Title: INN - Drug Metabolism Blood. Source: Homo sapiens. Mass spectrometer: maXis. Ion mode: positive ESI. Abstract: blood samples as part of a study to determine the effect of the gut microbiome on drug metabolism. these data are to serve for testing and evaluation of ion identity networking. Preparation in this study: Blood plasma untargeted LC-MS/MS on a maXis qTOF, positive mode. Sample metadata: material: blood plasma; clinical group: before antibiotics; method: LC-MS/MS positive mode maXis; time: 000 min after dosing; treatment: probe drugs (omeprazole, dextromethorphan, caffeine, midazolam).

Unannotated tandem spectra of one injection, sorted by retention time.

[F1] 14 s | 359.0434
# trace (below 5%)
80.945 106.950 114.893 119.999 133.857 174.012 189.062 199.995 238.865 252.927 270.059 287.058 301.041 315.053
# minor (5-20%)
96.921 204.026
# major (20-50%)
269.050
# dominant (above 50% of base peak)
359.041

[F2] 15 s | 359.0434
# trace (below 5%)
80.945 98.918 131.999 138.052 146.018 204.022 205.026 226.005 243.033 255.028 257.047 270.047 287.061 301.036 315.052 341.042
# minor (5-20%)
269.048
# dominant (above 50% of base peak)
359.045

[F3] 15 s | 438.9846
# minor (5-20%)
164.927 196.868 198.860 200.858 206.897 254.819 256.821 258.819 260.821 261.010 261.052 274.918 381.023 382.021 396.997 404.014
# major (20-50%)
80.948
# dominant (above 50% of base peak)
403.007

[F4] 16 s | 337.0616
# trace (below 5%)
132.004 138.053 146.019 175.045 178.007 203.077 204.080 205.025 217.058 219.027 221.085 233.052 247.063 291.047 293.076
# minor (5-20%)
204.025 279.058
# dominant (above 50% of base peak)
337.062

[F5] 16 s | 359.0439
# trace (below 5%)
132.002 134.018 146.016 239.041 242.004 243.036 255.034 257.044 270.051 287.060 302.913 303.032 315.050 357.003
# minor (5-20%)
199.989 269.048 301.037
# dominant (above 50% of base peak)
359.044

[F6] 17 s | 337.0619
# trace (below 5%)
132.004 138.053 160.039 175.040 178.008 182.041 203.078 217.056 219.026 221.087 233.053 235.068 247.071 278.053 293.073
# minor (5-20%)
204.023 279.057
# dominant (above 50% of base peak)
337.062

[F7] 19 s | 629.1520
# trace (below 5%)
204.024 279.055 316.088 339.063
# minor (5-20%)
315.080 338.065 629.153
# dominant (above 50% of base peak)
337.062

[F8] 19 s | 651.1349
# trace (below 5%)
199.992 255.034 269.049 317.088 337.059 357.009 375.025 403.007 648.122
# minor (5-20%)
316.080 360.048
# major (20-50%)
651.136
# dominant (above 50% of base peak)
315.080 359.043

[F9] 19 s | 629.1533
# trace (below 5%)
204.024 279.055 316.085 339.064
# minor (5-20%)
315.079 338.066 629.155
# dominant (above 50% of base peak)
337.062

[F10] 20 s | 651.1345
# trace (below 5%)
199.991 204.027 287.066 293.100 313.024 315.149 337.067 354.029 355.039 356.035 361.019 381.993
# minor (5-20%)
269.049 316.082 360.045
# major (20-50%)
651.137
# dominant (above 50% of base peak)
315.080 359.044

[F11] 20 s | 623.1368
# trace (below 5%)
269.047 291.940 315.082 331.956
# minor (5-20%)
225.053 287.054 305.064 332.054 333.054 337.061 349.055 393.969 455.984 477.993 558.016
# major (20-50%)
540.005 623.136
# dominant (above 50% of base peak)
331.048

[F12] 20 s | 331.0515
# trace (below 5%)
107.977 114.097 124.007 138.845 183.042 214.046 224.009 225.057 270.030 306.076
# minor (5-20%)
181.064 199.076 207.042 243.062 269.043 287.054 305.070
# dominant (above 50% of base peak)
331.051

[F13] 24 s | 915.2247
# trace (below 5%)
269.043 287.053 349.053 452.411 622.040 624.069 625.145 629.159 646.119 651.132
# minor (5-20%)
293.096 315.079 332.050 333.057 337.068
# major (20-50%)
624.134
# dominant (above 50% of base peak)
331.049 623.136

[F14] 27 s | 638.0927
# trace (below 5%)
346.020 359.042 377.010 511.110 533.019
# minor (5-20%)
172.981 293.138 294.102 295.099 315.049 315.080 331.051 338.070 429.008
# major (20-50%)
160.061
# dominant (above 50% of base peak)
293.098

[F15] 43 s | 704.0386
# trace (below 5%)
245.780 448.938
# minor (5-20%)
203.051 210.048 253.845 299.959 488.913 522.078 531.841 532.843 532.877 606.909 643.927 644.957 646.006 685.951
# major (20-50%)
645.020
# dominant (above 50% of base peak)
644.012

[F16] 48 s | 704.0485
# trace (below 5%)
378.817 411.044 416.803 524.745 536.906 551.781 561.076 620.797 626.712 647.006 648.891 687.101
# minor (5-20%)
84.079 643.935 660.985
# major (20-50%)
645.016
# dominant (above 50% of base peak)
644.013

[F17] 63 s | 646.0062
# trace (below 5%)
446.905 508.806 543.900 586.820 596.088 633.076
# minor (5-20%)
643.940
# dominant (above 50% of base peak)
644.010

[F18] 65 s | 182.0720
# minor (5-20%)
113.962 177.117
# major (20-50%)
138.065
# dominant (above 50% of base peak)
141.962 159.968

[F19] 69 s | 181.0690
# trace (below 5%)
157.019 157.976
# minor (5-20%)
97.966 110.073 113.972 122.036 127.976 137.083
# major (20-50%)
138.065 141.960
# dominant (above 50% of base peak)
181.071

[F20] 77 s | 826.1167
# trace (below 5%)
592.811 641.896 703.206 736.990
# minor (5-20%)
189.076 207.107 274.933 356.957 391.966 622.970 623.037 640.787 643.934 719.320 722.586
# major (20-50%)
188.072 205.093
# dominant (above 50% of base peak)
622.028

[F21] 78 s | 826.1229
# minor (5-20%)
143.070 189.071 206.092 207.113 374.929 460.969 495.012 603.909 606.008 619.922 623.024 624.028 690.970 698.028
# major (20-50%)
188.071 205.097 644.006
# dominant (above 50% of base peak)
622.031

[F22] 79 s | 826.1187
# trace (below 5%)
413.970 433.031 441.076 533.935 674.940
# minor (5-20%)
144.080 146.060 188.071 190.076 191.040 249.058 623.029 624.048 644.008 658.984 773.991
# major (20-50%)
205.098
# dominant (above 50% of base peak)
622.030

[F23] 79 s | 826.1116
# trace (below 5%)
205.058 248.915 253.911 287.941 351.967 621.745 622.971 624.070 644.005 644.037 683.985 719.845
# minor (5-20%)
188.071 206.100 249.060 623.034
# major (20-50%)
205.098
# dominant (above 50% of base peak)
622.028

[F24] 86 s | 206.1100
# trace (below 5%)
118.064 119.068 130.066 132.083 143.073 144.078 145.085 147.063 159.088 170.059
# minor (5-20%)
189.072
# major (20-50%)
146.060
# dominant (above 50% of base peak)
188.071

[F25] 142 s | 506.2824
# major (20-50%)
274.996 285.175 293.170 319.683 367.047 401.309 414.913 416.895 448.290 459.919 469.121 488.252 488.310 488.592 489.313 503.270
# dominant (above 50% of base peak)
159.089 506.280

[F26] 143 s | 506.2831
# minor (5-20%)
130.068 160.097 173.130 175.069 175.118 272.178 277.143 280.688 449.914 459.249 473.241 485.514 488.322 489.306 491.272
# major (20-50%)
129.102 159.090
# dominant (above 50% of base peak)
506.283

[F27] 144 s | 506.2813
# minor (5-20%)
84.080 132.079 158.090 159.091 357.146 414.691 416.238 449.910 459.245 481.271 488.327 489.330 501.526 501.772
# major (20-50%)
129.100 175.116 502.035
# dominant (above 50% of base peak)
506.283

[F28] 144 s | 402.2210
# minor (5-20%)
87.102 115.960 131.084 153.031 175.121 185.166 285.178 289.206 310.187 324.148 326.693 327.030 379.734 388.747 396.760
# major (20-50%)
159.090
# dominant (above 50% of base peak)
86.096 288.201

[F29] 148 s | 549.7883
# minor (5-20%)
110.070 159.088 250.094 271.180 277.120 296.149 296.180 308.812 324.140 432.464 435.163 473.239 480.741 481.278 486.970 501.922 540.235
# dominant (above 50% of base peak)
549.788

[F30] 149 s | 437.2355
# trace (below 5%)
126.051 159.093 164.078 191.981 225.111 232.989 235.154 240.019 256.126 288.207 344.978 363.001 379.446 391.930 393.987 407.019 426.895
# dominant (above 50% of base peak)
437.235

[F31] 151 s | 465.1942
# minor (5-20%)
129.100 159.078 187.035 191.087 207.143 238.985 240.023 284.081 292.173 329.108 330.079 354.203 405.966 435.159 440.039
# major (20-50%)
86.097 132.102
# dominant (above 50% of base peak)
465.194

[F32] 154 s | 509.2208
# minor (5-20%)
104.056 129.103 131.082 191.076 215.137 232.984 250.950 254.153 267.134 318.859 342.958 406.866 414.451 465.891 477.104 506.264 506.514
# dominant (above 50% of base peak)
509.222

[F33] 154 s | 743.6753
# minor (5-20%)
199.069 214.117 338.148 383.162 504.782 558.270 618.927 648.622 654.299 670.028 680.353 680.844 687.323 704.989 710.302 736.375 737.675
# dominant (above 50% of base peak)
743.671

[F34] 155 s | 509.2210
# trace (below 5%)
387.020 433.072
# minor (5-20%)
130.045 132.095 232.983 327.147 361.960 367.984 390.907 413.238 451.213 452.235 457.770 459.259 471.423
# dominant (above 50% of base peak)
509.223

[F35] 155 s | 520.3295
# minor (5-20%)
265.165 315.046 418.938
# major (20-50%)
239.151 326.100 327.220 331.040 401.452 411.398 440.470 442.898 450.867 454.871 471.952 517.228
# dominant (above 50% of base peak)
89.059 503.295 520.331

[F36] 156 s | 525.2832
# minor (5-20%)
217.019 222.894 287.061 290.799 298.173 326.953 342.976 362.897 365.000 378.914 422.901 426.046 446.791 454.884 496.979 513.447
# dominant (above 50% of base peak)
525.289

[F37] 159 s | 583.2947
# minor (5-20%)
162.048 234.978 257.942 301.995 339.134 340.879 372.911 416.829 440.870 458.945 508.909 513.043 518.938 525.288 546.818 551.383 571.246
# dominant (above 50% of base peak)
583.295

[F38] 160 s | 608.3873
# dominant (above 50% of base peak)
131.070 136.054 177.115 201.086 212.936 274.152 296.955 297.175 470.893 479.237 494.133 494.867 503.887 568.948 591.311 592.365 605.277 606.826

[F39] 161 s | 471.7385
# major (20-50%)
107.082 110.072 113.963 134.073 173.131 210.089 271.031 279.127 300.911 308.995 324.140 350.149 410.120 420.875 453.344 466.941
# dominant (above 50% of base peak)
86.098 245.179

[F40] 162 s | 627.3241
# minor (5-20%)
175.034 369.985 488.930 494.901 501.138 503.036 510.074 526.577 532.818 545.709 553.022 560.023 571.284 586.169 590.084 625.041
# major (20-50%)
624.025
# dominant (above 50% of base peak)
627.324

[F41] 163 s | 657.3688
# trace (below 5%)
80.948 440.868
# minor (5-20%)
184.961 256.098 329.065 393.056 402.967 411.109 483.878 505.282 506.968 508.821 552.981 577.096 584.299 602.264 637.397
# dominant (above 50% of base peak)
657.367

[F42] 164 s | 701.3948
# trace (below 5%)
406.810 583.222
# minor (5-20%)
179.068 415.865 433.886 439.950 449.216 461.851 484.886 507.435 580.869 645.029 664.824 665.249 683.967 693.384
# dominant (above 50% of base peak)
644.009 701.393

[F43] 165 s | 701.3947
# minor (5-20%)
353.021 414.183 516.859 521.677 531.081 537.945 579.386 588.891 604.837 625.774 645.003 646.021 649.375 652.656 667.097 675.156
# dominant (above 50% of base peak)
644.012 701.391

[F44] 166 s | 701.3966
# minor (5-20%)
248.139 272.989 360.927 390.062 458.991 460.007 482.847 542.986 569.006 590.863 597.880 618.259 638.779 645.013 645.976 698.240
# major (20-50%)
701.398
# dominant (above 50% of base peak)
644.017

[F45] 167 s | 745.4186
# minor (5-20%)
125.075 129.051 170.075 342.913 369.114 384.902 437.391 546.249 566.149 582.645 661.802 664.040 684.188 703.354 715.047 731.355 743.066
# dominant (above 50% of base peak)
745.420

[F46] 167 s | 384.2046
# minor (5-20%)
89.058 118.967 221.138 223.015 224.936 226.918 241.071 263.175 273.004 337.032 360.898
# dominant (above 50% of base peak)
384.202

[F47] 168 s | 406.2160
# trace (below 5%)
190.954 229.088 291.059 384.215
# minor (5-20%)
167.112 185.043 203.955 238.059 258.008 282.956 389.915 390.859 397.046 403.715
# dominant (above 50% of base peak)
406.218

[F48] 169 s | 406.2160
# minor (5-20%)
144.076 147.119 152.926 153.017 173.963 181.057 181.087 233.077 234.075 285.028 300.899 316.984 328.060 342.927 361.964 362.996 376.994
# dominant (above 50% of base peak)
406.220

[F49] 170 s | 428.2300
# trace (below 5%)
232.123 323.122 391.187 413.933
# minor (5-20%)
142.940 144.074 176.072 202.029 248.909 253.145 271.206 330.940 389.098 399.248 400.661 400.822 425.720
# dominant (above 50% of base peak)
428.233

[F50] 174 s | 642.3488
# minor (5-20%)
278.939 507.073 525.164
# major (20-50%)
173.130 228.181 338.255 351.040 367.064 427.228 431.297 448.308 461.506 466.319 469.098 493.901 530.106 642.346
# dominant (above 50% of base peak)
412.295

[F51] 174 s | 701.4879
# minor (5-20%)
132.099 205.089 228.911 303.125 351.118 398.813 425.869 440.849 497.776 509.272 525.091 552.967 575.767 645.010 655.133 664.475
# major (20-50%)
701.487
# dominant (above 50% of base peak)
644.006

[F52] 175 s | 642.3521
# major (20-50%)
425.942 445.184 448.961
# dominant (above 50% of base peak)
333.156 341.031 366.938 389.906 407.125 409.916 412.281 428.293 431.267 465.062 466.078 535.115 562.212 585.280 589.318

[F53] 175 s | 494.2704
# minor (5-20%)
98.106 121.066 122.063 151.075 195.079 256.961 259.752 300.135 303.188 317.203 341.184 347.154 364.924 406.986 432.508 457.051 491.239
# dominant (above 50% of base peak)
494.264

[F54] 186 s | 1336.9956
# minor (5-20%)
657.242 1300.930 1317.618 1323.370 1324.722 1333.693 1334.612
# major (20-50%)
138.055 168.065 186.075 197.045 367.145 1266.621 1271.914 1335.129
# dominant (above 50% of base peak)
204.088 274.093 366.140

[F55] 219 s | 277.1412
# minor (5-20%)
229.999 250.888
# major (20-50%)
275.277
# dominant (above 50% of base peak)
277.142

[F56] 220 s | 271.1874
# minor (5-20%)
98.058 106.086 113.101 130.041 145.064 171.044 187.146 195.137 231.096 244.138 247.949 249.986 254.183 256.241
# dominant (above 50% of base peak)
201.054 271.188

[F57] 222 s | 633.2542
# trace (below 5%)
243.114 339.088
# minor (5-20%)
205.095 255.114 277.186 290.993 299.102 300.139 302.134 317.101 325.128 381.137 401.172 427.147 514.208 516.214
# dominant (above 50% of base peak)
299.138 633.257

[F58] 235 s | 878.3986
# trace (below 5%)
310.134 327.143 328.135 595.266 785.079 876.551
# minor (5-20%)
309.131 326.136 594.265
# major (20-50%)
593.264
# dominant (above 50% of base peak)
308.126

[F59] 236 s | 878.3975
# trace (below 5%)
186.121 226.158 310.134 406.186 429.200 441.931 450.242 536.632 680.522 747.771 783.319 792.432 830.257
# minor (5-20%)
309.125 326.133 594.273
# major (20-50%)
593.259
# dominant (above 50% of base peak)
308.126

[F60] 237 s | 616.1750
# minor (5-20%)
90.976 164.920 182.972 309.957 317.868 349.760 359.435 415.293 476.000 477.978 480.214 541.348 541.809 558.015 558.164 613.256
# major (20-50%)
557.172
# dominant (above 50% of base peak)
616.175
